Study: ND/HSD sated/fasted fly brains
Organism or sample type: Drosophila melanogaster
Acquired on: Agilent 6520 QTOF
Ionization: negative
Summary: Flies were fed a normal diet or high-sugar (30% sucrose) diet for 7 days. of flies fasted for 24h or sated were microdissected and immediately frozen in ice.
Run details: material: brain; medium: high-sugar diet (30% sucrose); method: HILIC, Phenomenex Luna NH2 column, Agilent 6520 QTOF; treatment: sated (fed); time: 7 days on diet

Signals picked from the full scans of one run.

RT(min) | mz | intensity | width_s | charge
25.70 | 330.905 | 1.5e3 | 57 | -
25.70 | 596.816 | 1.5e3 | 19 | -
25.72 | 640.781 | 9.1e2 | 54 | -
25.72 | 674.787 | 7.1e2 | 11 | -
25.72 | 726.783 | 7.0e2 | 23 | 1
25.73 | 255.233 | 9.1e2 | 71 | -
25.73 | 198.953 | 8.2e2 | 17 | -
25.73 | 658.786 | 8.2e2 | 8 | 1
25.73 | 544.841 | 6.8e2 | 11 | -
25.73 | 492.793 | 6.5e2 | 11 | -
25.75 | 176.931 | 1.7e3 | 30 | -
25.75 | 337.065 | 6.6e2 | 11 | -
25.75 | 287.915 | 6.5e2 | 11 | -
25.77 | 343.995 | 7.1e2 | 23 | -
25.78 | 114.926 | 1.4e3 | 67 | -
25.78 | 317.892 | 7.8e2 | 6 | -
25.80 | 186.974 | 1.6e3 | 43 | -
25.80 | 1030.012 | 8.6e2 | 93 | -
25.80 | 593.778 | 6.8e2 | 137 | -
25.80 | 623.821 | 6.7e2 | 87 | -
25.80 | 175.954 | 6.4e2 | 7 | -
25.83 | 520.848 | 1.6e3 | 27 | -
25.87 | 459.831 | 6.4e2 | 38 | -
25.88 | 372.865 | 2.0e3 | 174 | 1
25.88 | 596.809 | 1.2e3 | 16 | -
25.88 | 254.952 | 1.1e3 | 44 | -
25.88 | 314.893 | 1.1e3 | 4 | -
25.90 | 432.826 | 9.3e2 | 7 | -
25.90 | 312.981 | 7.2e2 | 10 | -
25.92 | 655.794 | 1.3e3 | 53 | -
25.92 | 332.893 | 8.3e2 | 13 | -
25.92 | 177.042 | 6.7e2 | 14 | -
25.93 | 196.907 | 1.6e3 | 34 | -
25.93 | 691.977 | 1.0e3 | 69 | -
25.93 | 431.834 | 9.9e2 | 64 | -
25.95 | 374.854 | 1.2e3 | 9 | -
25.97 | 176.935 | 1.5e3 | 6 | -
25.97 | 478.833 | 8.8e2 | 32 | -
25.97 | 614.784 | 7.9e2 | 75 | -
25.98 | 254.907 | 1.7e3 | 41 | -
25.98 | 477.839 | 1.7e3 | 198 | -
25.98 | 198.956 | 9.2e2 | 16 | -
25.98 | 285.050 | 7.6e2 | 8 | -
26.00 | 379.908 | 1.1e3 | 71 | -
26.02 | 378.990 | 7.9e2 | 27 | -
26.02 | 559.808 | 6.9e2 | 85 | -
26.02 | 296.883 | 6.4e2 | 18 | -
26.03 | 478.838 | 9.4e2 | 39 | -
26.03 | 392.852 | 6.5e2 | 22 | -
26.05 | 340.897 | 8.5e2 | 14 | -
26.05 | 701.797 | 7.0e2 | 51 | -
26.07 | 137.937 | 1.9e3 | 289 | -
26.07 | 490.801 | 1.9e3 | 370 | -
26.07 | 374.856 | 1.3e3 | 8 | -
26.07 | 212.912 | 1.2e3 | 26 | -
26.07 | 597.820 | 8.1e2 | 21 | -
26.07 | 348.858 | 7.6e2 | 52 | -
26.07 | 271.880 | 6.8e2 | 32 | -
26.07 | 1041.049 | 6.8e2 | 9 | -
26.08 | 516.807 | 8.8e2 | 13 | -
26.10 | 672.748 | 1.0e3 | 33 | -
26.10 | 492.801 | 9.1e2 | 10 | -
26.10 | 174.059 | 6.9e2 | 14 | -
26.10 | 320.886 | 6.8e2 | 27 | -
26.11 | 252.925 | 1.4e3 | 35 | -
26.11 | 168.963 | 8.8e2 | 31 | -
26.11 | 306.077 | 6.9e2 | 40 | -
26.11 | 248.972 | 6.9e2 | 19 | -
26.13 | 314.890 | 1.1e3 | 12 | -
26.13 | 408.878 | 6.7e2 | 16 | -
26.15 | 276.879 | 8.8e2 | 23 | -
26.15 | 378.989 | 8.5e2 | 13 | -
26.15 | 516.022 | 7.2e2 | 18 | -
26.16 | 143.107 | 9.2e2 | 34 | -
26.16 | 630.787 | 7.8e2 | 7 | -
26.18 | 330.848 | 9.6e2 | 39 | -
26.18 | 505.982 | 7.9e2 | 13 | -
26.18 | 864.739 | 7.5e2 | 127 | -
26.20 | 138.937 | 1.7e3 | 52 | -
26.20 | 426.021 | 6.6e2 | 6 | -
26.20 | 291.086 | 6.4e2 | 17 | -
26.21 | 413.855 | 1.8e3 | 20 | -
26.21 | 134.973 | 1.3e3 | 76 | -
26.21 | 658.791 | 1.1e3 | 141 | -
26.23 | 313.904 | 9.2e2 | 10 | -
26.25 | 520.850 | 1.7e3 | 23 | -
26.25 | 637.785 | 1.1e3 | 213 | -
26.25 | 561.807 | 6.4e2 | 10 | -
26.26 | 416.872 | 1.7e3 | 273 | -
26.26 | 371.869 | 1.6e3 | 72 | -
26.26 | 275.881 | 9.2e2 | 17 | -
26.26 | 432.836 | 9.0e2 | 7 | -
26.26 | 332.889 | 8.7e2 | 10 | -
26.26 | 211.917 | 7.7e2 | 11 | -
26.26 | 726.790 | 6.8e2 | 27 | -
26.30 | 374.853 | 1.5e3 | 36 | -
26.30 | 235.922 | 9.9e2 | 6 | -
26.30 | 672.756 | 7.6e2 | 25 | -
26.31 | 378.987 | 7.5e2 | 10 | -
26.31 | 778.770 | 6.5e2 | 30 | 1
26.33 | 381.906 | 6.4e2 | 7 | -
26.35 | 455.835 | 1.9e3 | 254 | -
26.36 | 734.768 | 1.3e3 | 85 | -
26.38 | 254.905 | 1.7e3 | 41 | -
26.38 | 640.782 | 1.0e3 | 105 | -
26.41 | 354.856 | 1.7e3 | 43 | -
26.41 | 477.840 | 1.6e3 | 27 | -
26.41 | 432.828 | 1.0e3 | 23 | -
26.41 | 198.952 | 8.5e2 | 22 | -
26.41 | 452.825 | 7.3e2 | 48 | -
26.43 | 761.766 | 7.5e2 | 49 | -
26.45 | 150.937 | 1.2e3 | 13 | -
26.45 | 655.789 | 1.1e3 | 25 | -
26.45 | 332.883 | 9.7e2 | 7 | -
26.45 | 255.231 | 8.0e2 | 22 | -
26.46 | 520.845 | 1.5e3 | 23 | -
26.46 | 330.906 | 1.2e3 | 10 | -
26.46 | 312.980 | 8.4e2 | 12 | -
26.46 | 236.913 | 6.9e2 | 21 | -
26.46 | 698.749 | 6.5e2 | 11 | -
26.48 | 597.820 | 8.4e2 | 19 | -
26.50 | 595.794 | 1.2e3 | 35 | -
26.50 | 276.876 | 8.6e2 | 17 | -
26.50 | 366.888 | 8.3e2 | 20 | -
26.50 | 759.769 | 8.2e2 | 69 | -
26.51 | 252.921 | 1.5e3 | 14 | -
26.51 | 176.930 | 1.4e3 | 12 | -
26.51 | 176.045 | 1.3e3 | 69 | -
26.51 | 216.915 | 7.7e2 | 36 | -
26.53 | 176.980 | 1.1e3 | 6 | -
26.55 | 560.807 | 1.3e3 | 65 | -
26.55 | 287.911 | 1.1e3 | 29 | -
26.55 | 332.890 | 1.1e3 | 10 | -
26.56 | 597.811 | 8.8e2 | 16 | -
26.56 | 581.811 | 6.4e2 | 12 | -
26.56 | 271.880 | 6.4e2 | 16 | -
26.58 | 399.862 | 1.5e3 | 98 | -
26.58 | 983.995 | 7.5e2 | 8 | -
26.58 | 812.749 | 7.1e2 | 98 | -
26.60 | 168.964 | 8.3e2 | 13 | -
26.60 | 248.971 | 8.1e2 | 18 | -
26.60 | 699.787 | 7.5e2 | 30 | -
26.60 | 956.966 | 7.3e2 | 7 | -
26.60 | 285.100 | 7.1e2 | 17 | -
26.60 | 690.765 | 7.0e2 | 42 | -
26.60 | 422.861 | 6.9e2 | 29 | -
26.60 | 593.778 | 6.6e2 | 42 | -
26.61 | 272.882 | 1.4e3 | 73 | -
26.61 | 337.065 | 7.7e2 | 42 | -
26.61 | 295.886 | 6.6e2 | 11 | -
26.61 | 492.796 | 6.4e2 | 8 | -
26.63 | 378.990 | 7.7e2 | 29 | -
26.63 | 177.040 | 7.0e2 | 16 | -
26.63 | 735.762 | 6.7e2 | 8 | -
26.66 | 176.932 | 1.6e3 | 13 | -
26.66 | 956.980 | 8.2e2 | 8 | -
26.66 | 195.939 | 6.3e2 | 11 | -
26.68 | 196.905 | 1.7e3 | 36 | -
26.68 | 516.815 | 8.2e2 | 6 | -
26.68 | 174.059 | 6.8e2 | 8 | -
26.70 | 254.955 | 7.2e2 | 4 | -
26.70 | 581.808 | 6.5e2 | 12 | -
26.71 | 390.867 | 1.1e3 | 73 | -
26.71 | 598.820 | 6.5e2 | 63 | -
26.73 | 537.808 | 1.0e3 | 49 | -
26.73 | 551.815 | 9.7e2 | 63 | -
26.73 | 726.788 | 7.4e2 | 51 | -
26.75 | 364.890 | 1.5e3 | 94 | -
26.76 | 554.817 | 1.2e3 | 176 | -
26.76 | 209.934 | 6.8e2 | 21 | -
26.78 | 176.977 | 8.8e2 | 16 | -
26.78 | 332.882 | 8.3e2 | 14 | -
26.78 | 708.774 | 7.3e2 | 116 | -
26.78 | 742.757 | 6.6e2 | 39 | -
26.80 | 330.849 | 1.0e3 | 34 | -
26.83 | 560.811 | 9.7e2 | 11 | -
26.83 | 630.793 | 9.0e2 | 145 | 1
26.83 | 491.802 | 8.0e2 | 82 | -
26.85 | 672.755 | 9.3e2 | 13 | -
26.85 | 681.788 | 9.2e2 | 10 | -
26.85 | 254.959 | 8.6e2 | 7 | -
26.88 | 413.875 | 2.0e3 | 31 | -
26.88 | 373.864 | 7.5e2 | 54 | -
26.88 | 736.767 | 6.4e2 | 60 | -
26.90 | 596.816 | 1.5e3 | 16 | -
26.90 | 287.917 | 9.8e2 | 8 | -
26.90 | 551.820 | 9.3e2 | 15 | -
26.91 | 94.982 | 8.1e2 | 6 | -
26.93 | 477.842 | 1.5e3 | 26 | -
26.93 | 374.854 | 1.2e3 | 24 | -
26.93 | 431.837 | 8.7e2 | 39 | -
26.93 | 492.801 | 8.0e2 | 49 | -
26.93 | 121.130 | 6.7e2 | 108 | -
26.95 | 260.920 | 2.0e3 | 131 | -
26.95 | 339.897 | 1.6e3 | 105 | -
26.95 | 348.856 | 7.8e2 | 46 | -
26.95 | 175.958 | 7.0e2 | 30 | -
26.95 | 559.809 | 6.6e2 | 66 | -
26.96 | 663.789 | 1.3e3 | 8 | 2
26.96 | 276.929 | 1.1e3 | 78 | -
